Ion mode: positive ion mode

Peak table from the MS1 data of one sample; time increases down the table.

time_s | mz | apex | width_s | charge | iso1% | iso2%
680 | 535.226 | 1.3e1 | 4 | - | - | -
680 | 544.253 | 1.2e1 | 4 | - | - | -
681 | 154.991 | 3.5e1 | 4 | - | - | -
681 | 596.319 | 2.8e1 | 8 | 1 | 34 | -
681 | 561.272 | 4.3e1 | 9 | - | - | -
682 | 497.320 | 4.9e1 | 5 | - | - | -
682 | 262.229 | 1.2e1 | 4 | - | - | -
682 | 338.273 | 1.1e1 | 5 | - | - | -
683 | 241.892 | 1.6e1 | 7 | - | - | -
684 | 482.330 | 2.7e1 | 5 | - | - | -
685 | 482.320 | 2.8e1 | 8 | - | - | -
685 | 524.299 | 1.2e1 | 7 | - | - | -
686 | 141.961 | 4.5e1 | 9 | - | - | -
686 | 130.967 | 2.4e1 | 15 | - | - | -
686 | 241.883 | 1.8e1 | 5 | - | - | -
687 | 143.959 | 1.9e1 | 3 | - | - | -
687 | 101.071 | 1.1e1 | 9 | - | - | -
688 | 410.196 | 1.3e1 | 5 | - | - | -
688 | 334.247 | 4.5e1 | 8 | - | - | -
688 | 473.151 | 1.4e1 | 5 | - | - | -
688 | 370.159 | 1.2e1 | 5 | - | - | -
689 | 489.255 | 3.5e1 | 3 | - | - | -
689 | 229.055 | 1.8e1 | 5 | - | - | -
689 | 562.177 | 1.5e1 | 4 | - | - | -
689 | 560.175 | 2.9e1 | 5 | - | - | -
689 | 315.208 | 1.2e1 | 4 | - | - | -
690 | 982.546 | 3.5e1 | 7 | 1 | 74 | 60
690 | 558.172 | 3.4e1 | 9 | - | - | -
690 | 563.189 | 2.2e1 | 5 | - | - | -
690 | 241.193 | 1.7e1 | 9 | - | - | -
690 | 530.253 | 1.5e1 | 8 | - | - | -
690 | 505.261 | 5.2e1 | 3 | - | - | -
690 | 997.621 | 1.0e1 | 4 | - | - | -
691 | 259.205 | 4.1e1 | 5 | - | - | -
691 | 460.281 | 3.8e1 | 5 | - | - | -
691 | 561.183 | 3.5e1 | 9 | - | - | -
691 | 287.631 | 2.2e1 | 3 | - | - | -
691 | 392.187 | 1.4e1 | 6 | - | - | -
691 | 211.037 | 1.0e1 | 6 | - | - | -
691 | 467.130 | 1.7e1 | 5 | - | - | -
691 | 155.015 | 1.7e1 | 4 | - | - | -
691 | 601.260 | 1.6e1 | 4 | - | - | -
692 | 1011.505 | 1.9e1 | 6 | - | - | -
692 | 165.990 | 1.1e1 | 6 | - | - | -
692 | 452.241 | 5.0e1 | 6 | - | - | -
692 | 505.255 | 4.7e1 | 10 | - | - | -
692 | 412.211 | 2.7e1 | 6 | - | - | -
693 | 523.340 | 2.6e1 | 6 | - | - | -
693 | 143.961 | 2.4e1 | 10 | - | - | -
693 | 413.213 | 2.0e1 | 7 | - | - | -
693 | 529.251 | 5.2e1 | 8 | - | - | -
693 | 619.261 | 2.5e1 | 6 | - | - | -
693 | 287.626 | 2.2e1 | 4 | - | - | -
693 | 561.288 | 1.0e1 | 4 | - | - | -
693 | 139.026 | 1.0e1 | 5 | - | - | -
694 | 240.102 | 1.4e1 | 6 | - | - | -
694 | 289.624 | 1.2e1 | 4 | - | - | -
694 | 115.966 | 2.7e1 | 25 | - | - | -
694 | 113.018 | 1.6e1 | 14 | - | - | -
694 | 241.888 | 1.4e1 | 5 | - | - | -
695 | 128.951 | 2.8e1 | 5 | - | - | -
695 | 602.272 | 1.4e1 | 5 | - | - | -
695 | 633.207 | 2.7e1 | 7 | - | - | -
695 | 571.249 | 2.0e1 | 7 | - | - | -
695 | 140.995 | 2.0e1 | 4 | - | - | -
695 | 636.214 | 1.0e1 | 5 | - | - | -
696 | 141.962 | 3.9e1 | 6 | - | - | -
696 | 569.244 | 2.8e1 | 7 | - | - | -
696 | 423.272 | 1.4e1 | 6 | - | - | -
696 | 117.959 | 1.4e1 | 9 | - | - | -
696 | 405.264 | 1.3e1 | 3 | - | - | -
696 | 637.202 | 2.4e1 | 9 | 1 | 26 | -
696 | 561.255 | 2.1e1 | 3 | - | - | -
696 | 533.353 | 1.5e1 | 5 | - | - | -
697 | 539.298 | 3.4e1 | 6 | - | - | -
697 | 570.248 | 1.8e1 | 5 | - | - | -
697 | 543.281 | 1.9e1 | 3 | - | - | -
697 | 286.125 | 1.8e1 | 6 | - | - | -
697 | 154.995 | 1.7e1 | 5 | - | - | -
697 | 617.255 | 1.3e1 | 7 | - | - | -
697 | 546.370 | 1.1e1 | 4 | - | - | -
697 | 101.068 | 1.1e1 | 4 | - | - | -
698 | 635.200 | 4.2e1 | 4 | - | - | -
698 | 497.314 | 3.5e1 | 6 | - | - | -
698 | 262.230 | 1.2e1 | 5 | - | - | -
698 | 568.230 | 2.7e1 | 8 | - | - | -
698 | 581.294 | 1.7e1 | 4 | - | - | -
699 | 581.281 | 1.3e1 | 3 | - | - | -
699 | 478.284 | 1.1e1 | 4 | - | - | -
699 | 101.075 | 1.0e1 | 3 | - | - | -
699 | 223.994 | 1.0e1 | 6 | - | - | -
699 | 112.517 | 1.7e1 | 15 | - | - | -
699 | 269.172 | 1.1e1 | 4 | - | - | -
700 | 139.990 | 3.9e1 | 24 | - | - | -
700 | 241.889 | 1.6e1 | 6 | - | - | -
701 | 186.968 | 3.9e1 | 7 | - | - | -
701 | 113.015 | 2.1e1 | 10 | - | - | -
702 | 137.970 | 1.3e1 | 6 | - | - | -
702 | 653.221 | 1.2e1 | 6 | - | - | -
702 | 112.966 | 1.1e1 | 5 | - | - | -
702 | 158.005 | 9.5e0 | 8 | - | - | -
703 | 520.345 | 1.8e1 | 7 | - | - | -
704 | 597.300 | 4.4e1 | 7 | - | - | -
704 | 110.019 | 3.1e1 | 43 | - | - | -
704 | 128.953 | 2.9e1 | 8 | - | - | -
704 | 140.956 | 1.4e1 | 3 | - | - | -
705 | 184.987 | 3.4e1 | 12 | - | - | -
706 | 141.960 | 4.4e1 | 6 | - | - | -
706 | 101.071 | 1.1e1 | 3 | - | - | -
706 | 143.962 | 2.4e1 | 16 | - | - | -
707 | 139.026 | 9.1e0 | 4 | - | - | -
707 | 1103.565 | 1.5e1 | 6 | - | - | -
708 | 141.963 | 4.2e1 | 8 | - | - | -
708 | 1103.048 | 1.2e1 | 7 | - | - | -
708 | 1104.328 | 1.0e1 | 6 | - | - | -
709 | 1104.069 | 1.7e1 | 5 | - | - | -
709 | 1102.810 | 1.5e1 | 7 | 2 | 143 | -
710 | 128.955 | 2.9e1 | 30 | - | - | -
710 | 184.984 | 2.8e1 | 2 | - | - | -
710 | 130.969 | 2.2e1 | 17 | - | - | -
711 | 1103.810 | 2.1e1 | 3 | - | - | -
711 | 141.988 | 2.0e1 | 8 | - | - | -
712 | 140.995 | 2.5e1 | 9 | - | - | -
713 | 165.990 | 1.4e1 | 7 | - | - | -
714 | 243.887 | 1.5e1 | 6 | - | - | -
714 | 169.980 | 1.1e1 | 5 | - | - | -
714 | 529.257 | 3.3e1 | 6 | - | - | -
715 | 223.993 | 1.3e1 | 4 | - | - | -
715 | 159.966 | 1.2e1 | 5 | - | - | -
716 | 471.250 | 3.3e1 | 9 | - | - | -
716 | 490.261 | 2.1e1 | 5 | - | - | -
716 | 112.519 | 2.1e1 | 12 | - | - | -
716 | 154.995 | 1.6e1 | 3 | - | - | -
716 | 261.221 | 1.4e1 | 9 | - | - | -
716 | 117.965 | 1.0e1 | 5 | - | - | -
717 | 184.989 | 3.4e1 | 9 | - | - | -
717 | 508.282 | 1.6e1 | 3 | - | - | -
717 | 115.966 | 2.9e1 | 29 | - | - | -
717 | 186.954 | 2.4e1 | 5 | - | - | -
718 | 433.239 | 4.1e1 | 10 | - | - | -
718 | 415.220 | 1.8e1 | 6 | - | - | -
718 | 140.997 | 1.7e1 | 8 | - | - | -
719 | 117.959 | 1.2e1 | 4 | - | - | -
719 | 434.244 | 1.5e1 | 5 | - | - | -
720 | 336.261 | 1.9e1 | 4 | - | - | -
720 | 143.962 | 2.5e1 | 4 | - | - | -
721 | 130.970 | 1.7e1 | 9 | - | - | -
721 | 484.384 | 1.4e1 | 4 | - | - | -
721 | 139.988 | 4.8e1 | 8 | - | - | -
721 | 117.963 | 1.3e1 | 3 | - | - | -
722 | 446.309 | 1.0e1 | 4 | - | - | -
723 | 112.515 | 1.8e1 | 7 | - | - | -
723 | 489.347 | 2.8e1 | 4 | - | - | -
724 | 143.958 | 2.7e1 | 3 | - | - | -
724 | 154.989 | 1.7e1 | 4 | - | - | -
724 | 440.356 | 1.9e1 | 5 | - | - | -
724 | 145.955 | 1.6e1 | 3 | - | - | -
725 | 424.360 | 1.5e1 | 4 | - | - | -
725 | 445.314 | 3.8e1 | 7 | - | - | -
725 | 154.992 | 1.9e1 | 3 | - | - | -
725 | 111.986 | 1.4e1 | 7 | - | - | -
726 | 113.965 | 4.5e1 | 20 | 1 | 14 | -
726 | 380.335 | 2.7e1 | 3 | - | - | -
726 | 379.312 | 2.5e1 | 5 | - | - | -
726 | 140.993 | 2.2e1 | 4 | - | - | -
726 | 337.272 | 1.3e1 | 5 | - | - | -
726 | 158.002 | 1.1e1 | 12 | - | - | -
726 | 102.126 | 9.6e0 | 6 | - | - | -
726 | 223.992 | 1.2e1 | 4 | - | - | -
726 | 165.986 | 1.1e1 | 4 | - | - | -
727 | 141.985 | 2.3e1 | 4 | - | - | -
727 | 110.018 | 4.2e1 | 25 | - | - | -
728 | 143.963 | 3.6e1 | 8 | - | - | -
728 | 101.073 | 1.2e1 | 4 | - | - | -
729 | 433.233 | 1.8e1 | 3 | - | - | -
729 | 142.995 | 1.3e1 | 5 | - | - | -
730 | 241.883 | 2.4e1 | 3 | - | - | -
730 | 580.302 | 1.9e1 | 3 | - | - | -
731 | 518.327 | 3.5e1 | 4 | 1 | 31 | -
731 | 182.966 | 2.3e1 | 7 | - | - | -
731 | 262.151 | 1.6e1 | 6 | - | - | -
732 | 184.986 | 4.3e1 | 22 | - | - | -
732 | 277.182 | 4.0e1 | 4 | - | - | -
732 | 597.306 | 2.3e1 | 7 | - | - | -
732 | 140.996 | 2.2e1 | 3 | - | - | -
732 | 595.257 | 1.3e1 | 3 | - | - | -
734 | 182.972 | 2.8e1 | 4 | - | - | -
734 | 112.519 | 2.0e1 | 13 | - | - | -
734 | 141.000 | 1.9e1 | 4 | - | - | -
734 | 130.971 | 1.3e1 | 4 | - | - | -
734 | 223.995 | 1.2e1 | 2 | - | - | -
734 | 579.288 | 4.7e1 | 7 | - | - | -
735 | 523.351 | 3.8e1 | 4 | - | - | -
735 | 241.890 | 1.9e1 | 5 | - | - | -
735 | 165.990 | 1.2e1 | 4 | - | - | -
735 | 523.360 | 3.9e1 | 3 | - | - | -
737 | 165.985 | 1.7e1 | 5 | - | - | -
737 | 277.222 | 1.1e1 | 4 | - | - | -
737 | 243.893 | 1.5e1 | 6 | - | - | -
738 | 100.011 | 1.4e1 | 12 | - | - | -
